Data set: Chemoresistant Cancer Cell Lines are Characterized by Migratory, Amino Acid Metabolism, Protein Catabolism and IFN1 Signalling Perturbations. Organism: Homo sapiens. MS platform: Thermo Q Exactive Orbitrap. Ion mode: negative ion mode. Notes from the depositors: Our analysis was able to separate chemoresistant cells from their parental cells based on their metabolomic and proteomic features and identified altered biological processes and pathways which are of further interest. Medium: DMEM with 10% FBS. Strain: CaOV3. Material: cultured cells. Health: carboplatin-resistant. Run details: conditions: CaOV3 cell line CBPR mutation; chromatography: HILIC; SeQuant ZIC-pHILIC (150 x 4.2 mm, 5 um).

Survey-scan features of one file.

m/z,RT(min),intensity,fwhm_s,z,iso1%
189.942,13.88,3.5e6,136,-,-
495.841,13.88,3.3e6,35,-,-
393.000,13.88,7.1e5,9,-,-
871.786,13.88,7.0e5,7,-,-
825.227,13.88,6.2e5,7,-,-
814.339,13.88,5.9e5,8,-,-
182.075,13.90,1.7e6,15,-,-
486.854,13.90,1.1e6,49,-,-
228.969,13.90,6.3e5,7,-,-
904.759,13.91,8.4e5,14,-,-
1037.652,13.91,7.0e5,6,-,-
165.040,13.93,2.5e6,14,-,-
107.934,13.93,2.2e6,86,-,-
727.777,13.93,1.6e6,34,-,-
309.017,13.93,1.6e6,12,-,-
198.865,13.93,1.1e6,28,-,-
414.981,13.93,9.3e5,16,-,-
591.817,13.93,8.2e5,28,-,-
340.945,13.93,7.9e5,71,-,-
600.333,13.93,6.4e5,8,-,-
527.840,13.93,5.9e5,11,-,-
406.916,13.93,5.9e5,7,-,-
203.053,13.94,1.9e6,16,-,-
792.744,13.94,1.2e6,16,-,-
101.989,13.94,1.2e6,66,-,-
895.741,13.94,1.2e6,34,-,-
732.426,13.94,9.1e5,6,-,-
845.728,13.94,8.4e5,10,-,-
325.904,13.96,3.8e6,48,-,-
508.836,13.96,1.8e6,82,-,-
682.125,13.96,1.4e6,10,-,-
146.979,13.96,1.3e6,51,-,-
664.306,13.96,1.2e6,14,-,-
708.271,13.96,8.5e5,8,-,-
331.000,13.96,8.2e5,16,-,-
1142.617,13.96,6.9e5,5,-,-
732.092,13.97,1.9e6,32,-,-
243.046,13.97,1.5e6,16,-,-
1160.628,13.97,9.8e5,15,-,-
752.765,13.97,9.3e5,7,-,-
315.401,13.97,9.0e5,24,-,-
944.021,13.97,7.4e5,8,-,-
736.796,14.00,3.7e6,29,-,-
769.769,14.00,2.3e6,23,-,-
789.780,14.00,2.1e6,10,-,-
379.888,14.00,1.9e6,27,-,-
314.917,14.00,1.2e6,43,-,-
724.770,14.00,1.2e6,15,-,-
454.351,14.00,9.6e5,37,-,-
772.744,14.00,7.6e5,24,-,-
675.299,14.00,6.8e5,5,-,-
457.041,14.00,5.5e5,5,-,-
580.316,14.02,1.6e6,21,-,-
746.753,14.02,1.2e6,25,-,-
829.797,14.02,1.0e6,13,-,-
1015.673,14.02,1.0e6,65,-,-
611.324,14.02,9.2e5,26,2,79
703.823,14.02,9.1e5,12,-,-
608.849,14.02,9.0e5,32,-,-
329.096,14.02,8.6e5,14,-,-
168.961,14.02,8.4e5,76,-,-
188.911,14.02,6.6e5,20,-,-
610.823,14.03,4.6e6,37,1,16
535.859,14.03,1.4e6,24,-,-
661.833,14.03,1.3e6,41,-,-
860.044,14.03,1.2e6,7,-,-
274.801,14.03,1.0e6,46,-,-
935.761,14.03,1.0e6,11,-,-
917.718,14.03,1.0e6,7,-,-
704.106,14.03,8.2e5,24,-,-
680.809,14.03,7.8e5,6,-,-
156.955,14.03,7.1e5,26,-,-
420.878,14.05,4.6e6,40,-,-
674.796,14.05,4.2e6,64,-,-
652.821,14.05,3.5e6,8,1,18
307.114,14.05,3.5e6,13,-,-
295.405,14.05,3.0e6,86,-,-
630.832,14.05,2.7e6,52,-,-
493.868,14.05,2.4e6,24,-,-
614.800,14.05,2.0e6,42,-,-
190.943,14.05,1.9e6,102,-,-
809.787,14.05,1.6e6,29,-,-
787.806,14.05,1.4e6,14,-,-
622.315,14.05,1.4e6,15,-,-
686.779,14.05,1.3e6,24,-,-
323.905,14.05,1.1e6,22,-,-
400.813,14.05,1.0e6,70,-,-
569.834,14.05,9.9e5,28,-,-
817.396,14.05,8.6e5,8,-,-
376.886,14.05,8.3e5,12,-,-
955.769,14.05,6.5e5,8,-,-
480.852,14.05,5.5e5,10,-,-
294.948,14.05,5.5e5,10,-,-
145.978,14.06,2.0e6,47,-,-
96.988,14.06,2.0e6,18,-,-
692.832,14.06,1.1e6,28,-,-
661.450,14.06,1.0e6,15,-,-
496.343,14.06,1.0e6,14,-,-
717.290,14.06,7.2e5,6,-,-
367.104,14.06,6.9e5,18,-,-
825.727,14.08,4.5e6,44,-,-
749.759,14.08,3.0e6,26,-,-
754.081,14.08,2.2e6,26,-,-
714.815,14.08,1.8e6,40,-,-
966.762,14.08,1.5e6,19,-,-
228.908,14.08,1.3e6,30,-,-
748.288,14.08,1.1e6,20,-,-
188.922,14.08,9.8e5,90,-,-
919.696,14.08,9.2e5,30,-,-
208.954,14.08,8.0e5,93,-,-
872.066,14.08,6.2e5,9,-,-
613.798,14.09,4.2e6,70,-,-
760.750,14.09,3.3e6,25,-,-
705.796,14.09,3.1e6,29,-,-
758.779,14.09,2.9e6,35,-,-
451.877,14.09,2.3e6,41,-,-
751.450,14.09,1.1e6,18,-,-
959.712,14.09,1.1e6,17,-,-
116.934,14.09,9.9e5,74,-,-
909.709,14.09,9.2e5,62,-,-
131.035,14.09,8.1e5,11,-,-
966.010,14.09,7.1e5,6,-,-
358.908,14.09,7.0e5,19,-,-
836.748,14.09,6.2e5,13,-,-
103.410,14.09,5.7e5,34,-,-
504.858,14.11,4.0e6,35,-,-
230.936,14.11,3.3e6,97,-,-
368.883,14.11,3.2e6,78,-,-
432.369,14.11,1.7e6,13,-,-
906.734,14.11,1.6e6,26,-,-
648.117,14.11,1.4e6,21,-,-
904.761,14.11,1.3e6,24,-,-
207.953,14.11,1.2e6,78,-,-
337.396,14.11,1.2e6,18,-,-
932.690,14.11,9.3e5,43,-,-
752.765,14.11,8.7e5,9,-,-
844.074,14.11,8.3e5,7,-,-
834.243,14.11,6.2e5,7,-,-
381.698,14.11,6.1e5,8,-,-
663.805,14.12,3.6e6,31,-,-
666.279,14.12,2.7e6,23,-,-
811.759,14.12,1.9e6,20,-,-
702.789,14.12,1.7e6,15,-,-
882.779,14.12,1.5e6,28,-,-
851.778,14.12,1.2e6,24,-,-
739.425,14.12,9.4e5,10,-,-
961.686,14.12,8.5e5,10,-,-
895.365,14.12,8.1e5,17,-,-
641.823,14.14,3.7e6,24,-,-
694.805,14.14,3.6e6,38,1,22
485.853,14.14,2.4e6,31,-,-
800.769,14.14,2.2e6,24,-,-
725.805,14.14,1.7e6,42,-,-
719.261,14.14,1.7e6,25,2,104
756.805,14.14,1.5e6,19,-,-
893.769,14.14,1.4e6,22,-,-
580.816,14.14,1.3e6,31,-,-
792.243,14.14,1.3e6,32,-,-
972.680,14.14,1.1e6,15,-,-
708.802,14.14,1.1e6,11,-,-
711.433,14.14,1.0e6,11,-,-
767.797,14.14,9.5e5,21,-,-
689.450,14.14,8.9e5,15,-,-
468.855,14.14,5.6e5,7,-,-
747.787,14.15,2.8e6,21,-,-
124.001,14.15,2.3e6,98,-,-
822.750,14.15,2.1e6,32,-,-
853.752,14.15,1.9e6,24,-,-
813.732,14.15,1.6e6,39,-,-
273.925,14.15,1.3e6,49,-,-
723.457,14.15,1.3e6,28,-,-
516.351,14.15,1.3e6,33,-,-
988.742,14.15,1.1e6,21,-,-
915.752,14.15,1.0e6,18,-,-
463.369,14.15,9.0e5,6,-,-
558.342,14.15,8.0e5,10,-,-
442.889,14.15,7.7e5,25,-,-
644.298,14.15,7.2e5,8,-,-
782.074,14.15,6.0e5,7,-,-
642.326,14.15,6.0e5,11,-,-
696.776,14.17,4.0e6,62,-,-
877.705,14.17,3.5e6,32,-,-
826.728,14.17,2.2e6,36,-,-
767.412,14.17,2.1e6,11,-,-
91.639,14.17,1.9e6,80,-,-
527.339,14.17,1.5e6,18,-,-
695.462,14.17,1.4e6,10,-,-
862.771,14.17,1.4e6,12,-,-
710.116,14.17,1.4e6,18,-,-
875.732,14.17,1.3e6,45,-,-
717.443,14.17,1.1e6,8,-,-
831.770,14.17,8.4e5,32,-,-
103.413,14.17,8.3e5,44,-,-
432.869,14.17,8.3e5,30,-,-
402.870,14.19,3.3e6,82,-,-
716.787,14.19,3.2e6,27,-,-
390.378,14.19,1.9e6,18,2,57
94.980,14.19,1.9e6,81,-,-
798.797,14.19,1.8e6,27,-,-
866.715,14.19,1.8e6,27,-,-
845.227,14.19,1.5e6,20,-,-
163.963,14.19,1.4e6,110,-,-
928.714,14.19,1.3e6,30,-,-
619.841,14.19,1.3e6,18,-,-
202.952,14.19,1.3e6,80,-,-
716.130,14.19,1.1e6,11,-,-
803.743,14.19,1.0e6,17,-,-
228.969,14.19,7.7e5,10,-,-
337.897,14.19,7.0e5,30,-,-
557.841,14.20,3.9e6,40,-,-
228.955,14.20,3.9e6,142,-,-
599.832,14.20,3.3e6,20,-,-
707.769,14.20,3.1e6,27,-,-
780.759,14.20,2.9e6,34,-,-
282.065,14.20,2.3e6,19,-,-
855.723,14.20,2.2e6,16,-,-
672.824,14.20,2.2e6,26,-,-
688.136,14.20,1.3e6,22,-,-
840.787,14.20,1.2e6,20,-,-
745.815,14.20,1.2e6,29,-,-
474.360,14.20,1.1e6,15,2,64
569.333,14.20,9.8e5,39,-,-
577.849,14.20,8.8e5,25,-,-
664.307,14.20,8.5e5,5,-,-
485.352,14.20,8.3e5,25,-,-
977.753,14.20,8.3e5,11,-,-
229.935,14.22,4.5e6,127,-,-
897.704,14.22,3.8e6,33,-,-
683.816,14.22,3.3e6,27,-,-
246.942,14.22,3.2e6,90,-,-
409.886,14.22,2.0e6,22,-,-
686.279,14.22,1.8e6,25,-,-
739.260,14.22,1.6e6,15,2,64
860.045,14.22,1.4e6,11,-,-
548.825,14.22,1.3e6,35,-,-
441.890,14.22,1.3e6,41,-,-
838.057,14.22,1.2e6,29,-,-
538.334,14.22,1.2e6,25,-,-
1142.615,14.22,1.1e6,17,-,-
684.316,14.22,9.2e5,17,-,-
602.306,14.22,9.0e5,24,-,-
660.139,14.22,9.0e5,4,-,-
380.889,14.22,8.7e5,19,-,-
683.438,14.23,3.6e6,23,-,-
652.813,14.23,3.4e6,39,-,-
442.861,14.23,3.1e6,53,-,-
643.796,14.23,3.0e6,38,-,-
886.725,14.23,2.8e6,72,-,-
588.839,14.23,2.1e6,44,-,-
820.778,14.23,1.6e6,46,-,-
655.288,14.23,1.5e6,34,-,-
772.243,14.23,1.2e6,31,-,-
379.387,14.23,8.9e5,20,-,-
402.371,14.23,7.7e5,16,-,-
439.902,14.23,7.4e5,46,-,-
810.069,14.23,7.1e5,8,-,-
833.741,14.25,2.9e6,29,-,-
524.868,14.25,2.9e6,90,-,-
950.688,14.25,2.4e6,29,-,-
303.908,14.25,2.3e6,29,-,-
789.401,14.25,1.7e6,24,-,-
1003.667,14.25,1.5e6,28,-,-
633.298,14.25,1.5e6,28,-,-
164.964,14.25,1.3e6,72,-,-
778.788,14.25,1.2e6,26,-,-
926.740,14.25,9.2e5,14,-,-
745.437,14.25,8.5e5,6,-,-
91.636,14.25,7.2e5,54,-,-
970.686,14.26,2.5e6,37,-,-
864.731,14.26,2.3e6,14,-,-
613.296,14.26,2.0e6,24,-,-
560.315,14.26,1.9e6,36,2,84
842.759,14.26,1.6e6,20,-,-
939.702,14.26,1.4e6,17,-,-
948.724,14.26,1.3e6,14,-,-
873.378,14.26,1.2e6,34,-,-
825.224,14.26,1.1e6,22,-,-
695.306,14.26,1.0e6,33,-,-
1089.632,14.26,9.5e5,12,-,-
930.594,14.26,7.0e5,10,-,-
1098.652,14.28,4.4e6,62,-,-
256.926,14.28,2.0e6,81,-,-
666.780,14.28,1.6e6,26,-,-
730.784,14.28,1.6e6,18,-,-
1116.635,14.28,1.2e6,68,-,-
951.188,14.28,7.6e5,15,-,-
130.051,14.29,1.6e6,24,-,-
983.670,14.31,2.7e6,25,-,-
195.051,14.31,2.6e6,12,-,-
919.697,14.31,1.0e6,9,-,-
294.937,14.31,9.9e5,14,-,-
1056.651,14.31,8.9e5,14,-,-
165.973,14.32,3.0e6,80,-,-
96.988,14.32,1.9e6,22,-,-
139.994,14.32,7.1e5,15,-,-
188.967,14.32,6.6e5,9,-,-
466.402,14.32,6.0e5,7,-,-
417.893,14.34,1.5e6,47,-,-
435.402,14.34,1.1e6,11,-,-
1182.628,14.34,9.2e5,19,-,-
574.882,14.35,2.1e6,10,-,-
992.686,14.35,1.7e6,34,-,-
418.899,14.35,1.3e6,15,-,-
753.837,14.35,1.3e6,16,-,-
312.731,14.35,1.2e6,12,-,-
314.729,14.35,9.4e5,8,-,-
236.026,14.35,8.9e5,11,-,-
448.908,14.35,8.7e5,13,-,-
303.765,14.35,6.1e5,7,-,-
152.044,14.37,4.3e6,13,-,-
192.036,14.37,3.8e6,11,-,-
100.001,14.37,2.8e6,90,-,-
553.918,14.37,2.4e6,11,-,-
214.044,14.37,2.2e6,9,-,-
616.871,14.37,2.0e6,12,-,-
531.936,14.37,1.8e6,11,-,-
468.917,14.37,1.5e6,19,-,-
700.855,14.37,1.4e6,12,-,-
669.855,14.37,1.4e6,6,-,-
510.907,14.37,1.3e6,19,-,-
403.964,14.37,1.3e6,12,-,-
396.915,14.37,1.3e6,15,-,-
366.904,14.37,1.2e6,12,-,-
429.888,14.37,1.0e6,8,-,-
689.864,14.37,9.7e5,9,-,-
223.046,14.37,9.6e5,19,-,-
636.881,14.37,7.8e5,9,-,-
691.812,14.37,7.7e5,5,-,-
320.008,14.37,7.6e5,12,-,-
871.806,14.37,6.6e5,11,-,-
680.844,14.37,6.2e5,8,-,-
941.809,14.37,5.5e5,8,-,-
447.954,14.38,3.3e6,12,-,-
469.936,14.38,2.6e6,9,-,-
381.983,14.38,1.9e6,11,-,-
363.972,14.38,1.9e6,13,-,-
161.976,14.38,1.3e6,55,-,-
711.845,14.38,1.3e6,7,-,-
382.419,14.38,1.2e6,9,-,-
627.864,14.38,1.2e6,14,-,-
388.886,14.38,1.1e6,14,-,-
659.882,14.38,1.1e6,7,-,-
425.972,14.38,1.1e6,11,-,-
460.889,14.38,1.0e6,10,-,-
637.900,14.38,8.4e5,6,-,-
322.000,14.38,8.1e5,15,-,-
413.420,14.38,7.9e5,8,-,-
775.802,14.38,7.2e5,15,-,-
361.434,14.38,5.9e5,11,-,-
216.970,14.38,5.8e5,30,-,-
225.796,14.40,4.2e6,13,-,-
298.000,14.40,4.2e6,10,-,-
437.917,14.40,2.9e6,14,-,-
521.899,14.40,2.5e6,13,-,-
406.917,14.40,1.8e6,14,-,-
138.860,14.40,1.6e6,18,-,-
324.914,14.40,1.6e6,12,-,-
1004.787,14.40,1.4e6,13,-,-
407.907,14.40,1.4e6,15,-,-
227.793,14.40,1.3e6,11,-,-
742.845,14.40,1.3e6,5,-,-
658.862,14.40,1.2e6,12,-,-
490.899,14.40,1.0e6,20,-,-
587.826,14.40,8.6e5,10,-,-
499.917,14.40,8.3e5,11,-,-
733.781,14.40,7.1e5,11,-,-
480.408,14.40,6.8e5,17,-,-
365.916,14.40,6.7e5,11,-,-
509.956,14.40,6.6e5,11,-,-
376.906,14.41,4.4e6,14,-,-
652.785,14.41,3.1e6,24,-,-
131.035,14.41,2.6e6,18,-,-
479.908,14.41,2.6e6,14,-,-
341.991,14.41,1.7e6,13,-,-
552.899,14.41,1.7e6,15,-,-
436.927,14.41,1.6e6,15,-,-
795.825,14.41,1.2e6,11,-,-
415.935,14.41,1.1e6,6,-,-
282.008,14.41,1.1e6,12,-,-
482.871,14.41,1.1e6,19,-,-
449.898,14.41,9.3e5,12,-,-
387.973,14.41,8.8e5,14,-,-
310.125,14.41,7.8e5,9,-,-
536.842,14.41,6.8e5,13,-,-
330.963,14.43,2.7e6,17,-,-
414.945,14.43,2.7e6,15,-,-
558.949,14.43,1.7e6,15,-,-
758.752,14.43,1.7e6,21,-,-
605.881,14.43,1.6e6,14,-,-
332.916,14.43,1.4e6,14,-,-
310.935,14.43,1.3e6,15,-,-
398.888,14.43,1.2e6,15,-,-
224.999,14.43,1.1e6,15,-,-
396.860,14.43,1.1e6,28,-,-
246.981,14.43,1.1e6,18,-,-
611.931,14.43,1.0e6,10,-,-
470.870,14.43,1.0e6,17,-,-
520.909,14.43,9.7e5,14,-,-
594.890,14.43,9.4e5,6,-,-
394.420,14.43,9.3e5,9,-,-
